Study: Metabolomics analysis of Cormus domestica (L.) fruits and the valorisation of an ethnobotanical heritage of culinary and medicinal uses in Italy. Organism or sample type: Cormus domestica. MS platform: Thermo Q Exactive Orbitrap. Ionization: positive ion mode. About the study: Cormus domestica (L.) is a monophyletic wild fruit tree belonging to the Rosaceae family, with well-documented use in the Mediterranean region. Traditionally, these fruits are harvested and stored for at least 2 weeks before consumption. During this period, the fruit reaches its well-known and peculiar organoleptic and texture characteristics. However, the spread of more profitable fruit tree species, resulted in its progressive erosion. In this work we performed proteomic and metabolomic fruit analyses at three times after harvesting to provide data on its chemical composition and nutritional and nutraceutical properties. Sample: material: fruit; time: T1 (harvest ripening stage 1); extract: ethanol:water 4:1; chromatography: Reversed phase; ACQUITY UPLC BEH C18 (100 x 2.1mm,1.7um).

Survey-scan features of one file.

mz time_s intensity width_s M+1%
678.4415 595 1.9e6 3 36
634.4154 595 1.8e6 4 -
141.9583 595 1.7e6 2 -
722.4675 595 1.5e6 3 39
414.3208 595 1.3e6 2 -
394.7415 595 1.2e6 2 56
101.3140 595 1.0e6 2 -
353.2659 596 3.9e6 3 20
419.2316 596 2.9e6 3 59
441.2453 596 2.6e6 2 57
351.2502 596 2.5e6 4 24
335.2552 596 2.1e6 3 -
271.1536 596 1.9e6 2 14
291.1930 596 1.7e6 3 -
766.4939 596 1.5e6 2 30
467.2315 596 1.2e6 3 -
313.2733 596 1.1e6 2 -
472.3624 596 4.3e6 2 31
465.2606 596 3.1e6 2 29
463.2578 596 2.1e6 2 61
438.7678 596 1.9e6 2 60
485.2717 596 1.5e6 3 56
320.2557 596 1.4e6 2 -
815.4753 596 1.2e6 3 52
810.5198 596 9.7e5 2 -
319.2240 596 4.6e6 2 19
279.2315 596 3.6e6 3 17
458.3469 596 2.5e6 2 -
474.3418 596 1.8e6 2 -
460.7805 596 1.6e6 2 52
482.7943 596 1.4e6 2 -
162.9915 596 1.3e6 10 -
112.3204 596 1.1e6 2 -
315.1799 596 9.7e5 2 -
417.2565 596 9.7e5 2 -
509.2870 597 3.8e6 2 34
516.3888 597 2.8e6 2 29
322.2713 597 1.8e6 2 -
511.2575 597 1.7e6 2 35
502.3730 597 1.7e6 2 -
553.3131 597 6.5e6 2 30
555.2840 597 1.4e6 2 -
123.3269 597 1.2e6 2 -
277.1557 597 9.7e6 2 29
255.1425 597 5.8e6 2 35
141.9583 597 2.2e6 9 -
560.4145 597 2.2e6 2 44
134.3333 597 9.9e5 2 -
597.3392 598 6.1e6 2 34
546.3987 598 1.5e6 2 -
604.4404 598 1.4e6 3 58
93.0545 598 1.3e6 209 -
641.3651 598 5.3e6 3 37
79.0752 598 3.5e6 8 -
344.3156 598 2.6e6 3 22
311.1522 598 1.9e6 1 -
693.3799 598 1.3e6 2 -
269.1669 598 1.2e6 2 -
590.4245 598 9.8e5 3 56
321.1819 598 9.6e6 3 40
107.0489 598 4.8e6 2 -
324.2529 598 4.8e6 3 25
251.1638 598 1.7e6 3 -
648.4670 598 1.4e6 2 -
391.1789 598 1.0e6 2 -
343.1949 599 8.5e6 3 28
685.3917 599 4.3e6 3 41
195.1014 599 2.6e6 2 -
73.8281 599 2.3e6 3 -
73.8268 599 1.9e6 3 -
313.1931 599 1.3e6 2 -
149.0595 599 1.2e6 2 -
74.4889 599 1.2e6 3 -
399.2043 599 1.1e6 2 -
365.2080 599 6.4e6 3 32
74.3787 599 4.1e6 3 -
729.4179 599 3.3e6 3 45
74.3774 599 3.1e6 3 -
79.2705 599 2.8e6 3 -
79.2691 599 2.4e6 3 -
78.7199 599 1.6e6 2 -
781.4311 599 1.5e6 3 41
74.4902 599 1.4e6 3 -
355.1784 599 1.4e6 2 -
737.4059 599 1.4e6 3 44
78.7185 599 1.3e6 3 -
79.3820 599 9.7e5 3 -
779.5143 599 7.5e6 2 45
387.2210 599 5.1e6 2 43
407.2873 599 4.4e6 3 52
429.8021 599 4.0e6 3 26
409.2341 599 3.5e6 3 54
464.8130 599 3.4e6 3 61
402.3573 599 2.8e6 3 26
773.4438 599 2.2e6 3 -
84.1624 599 1.5e6 3 -
378.2241 599 1.4e6 2 -
84.1608 599 1.4e6 3 -
421.2155 599 1.3e6 2 58
83.6118 599 1.1e6 2 -
83.6102 599 9.6e5 2 -
889.5482 600 7.2e6 3 49
445.2779 600 6.0e6 3 59
467.2910 600 5.4e6 3 45
884.5929 600 5.3e6 3 56
823.5402 600 4.5e6 3 40
423.2650 600 3.8e6 3 41
442.8001 600 2.8e6 2 61
431.2474 600 2.1e6 2 58
468.2496 600 2.1e6 3 -
511.3172 600 2.0e6 2 -
928.6190 600 2.0e6 2 47
486.8265 600 2.0e6 3 48
443.2284 600 1.7e6 2 52
867.5665 600 1.7e6 2 62
817.4698 600 1.4e6 3 51
420.7870 600 1.3e6 3 54
356.2113 600 1.2e6 2 -
433.2818 600 9.7e5 2 -
451.3135 600 5.9e6 3 -
489.3038 600 3.1e6 2 61
933.5744 600 2.9e6 2 44
453.2603 600 1.5e6 3 -
293.2084 600 1.3e6 3 -
401.2520 600 1.1e6 3 -
508.8395 600 1.1e6 2 61
446.2364 600 1.8e6 3 48
424.2236 600 1.8e6 3 47
490.2625 600 1.8e6 2 41
465.2415 600 1.2e6 3 -
522.3081 600 7.7e6 3 60
429.3004 600 6.6e6 3 -
519.8304 600 6.5e6 3 55
544.3210 600 4.0e6 2 51
541.8436 600 3.0e6 2 64
566.3344 600 1.8e6 3 55
517.3524 600 1.6e6 2 68
495.8412 600 1.6e6 2 -
280.2632 600 1.3e6 3 -
512.2757 600 1.2e6 2 -
468.7513 600 1.2e6 3 -
298.2739 600 1.0e6 3 -
539.3665 600 1.0e6 2 -
473.3264 601 4.7e6 3 53
320.2557 601 3.5e6 3 20
451.8151 601 3.3e6 3 -
563.8569 601 1.2e6 2 51
162.9914 601 1.1e6 3 -
405.2606 601 5.6e6 3 25
467.3489 601 9.7e5 2 -
400.3054 601 9.5e5 2 -
322.2712 601 2.3e6 2 19
249.1821 601 1.8e6 2 -
481.3644 601 1.5e6 2 -
373.1617 601 1.4e6 3 -
279.1928 601 1.0e6 3 -
473.3618 602 1.7e6 3 44
277.2135 602 1.1e6 4 -
455.3512 602 9.7e5 3 -
283.2241 603 1.8e6 4 15
331.2603 603 1.2e6 3 -
319.2240 603 2.2e6 7 21
250.2138 603 2.0e6 2 -
228.2319 604 3.1e6 2 15
428.3729 604 2.2e6 3 26
274.2139 604 1.9e6 9 18
252.2319 604 1.1e6 9 -
102.9701 605 1.5e6 22 -
391.3177 605 4.6e6 3 25
307.2241 605 1.9e6 8 18
353.2658 606 3.2e6 3 22
104.1068 606 2.3e6 4 -
262.2138 606 2.2e6 3 16
240.2318 606 1.8e6 3 17
483.3803 607 4.2e6 3 34
311.2941 607 5.5e6 3 23
141.9583 607 1.5e6 2 -
473.3618 607 1.3e6 2 32
419.3127 607 2.1e6 4 30
313.2734 607 2.2e6 3 20
321.2397 608 5.9e6 3 21
299.2579 608 1.5e6 3 20
293.2085 608 1.6e6 3 16
675.4701 609 3.4e6 2 47
228.2319 609 3.2e6 2 16
250.2138 609 2.5e6 2 16
129.0520 609 3.7e6 42 -
391.2451 609 2.4e6 2 26
141.9584 609 1.5e6 3 -
389.3022 609 1.3e6 7 26
283.2242 610 1.5e6 3 -
473.3621 610 4.1e6 3 35
701.3713 610 3.4e6 2 35
140.0680 610 1.5e6 18 -
409.3459 610 1.3e6 3 38
295.2243 610 1.1e6 5 -
207.1741 610 1.0e6 3 -
437.3408 611 1.5e6 3 42
335.2917 611 1.5e6 3 29
309.2408 611 1.1e6 7 -
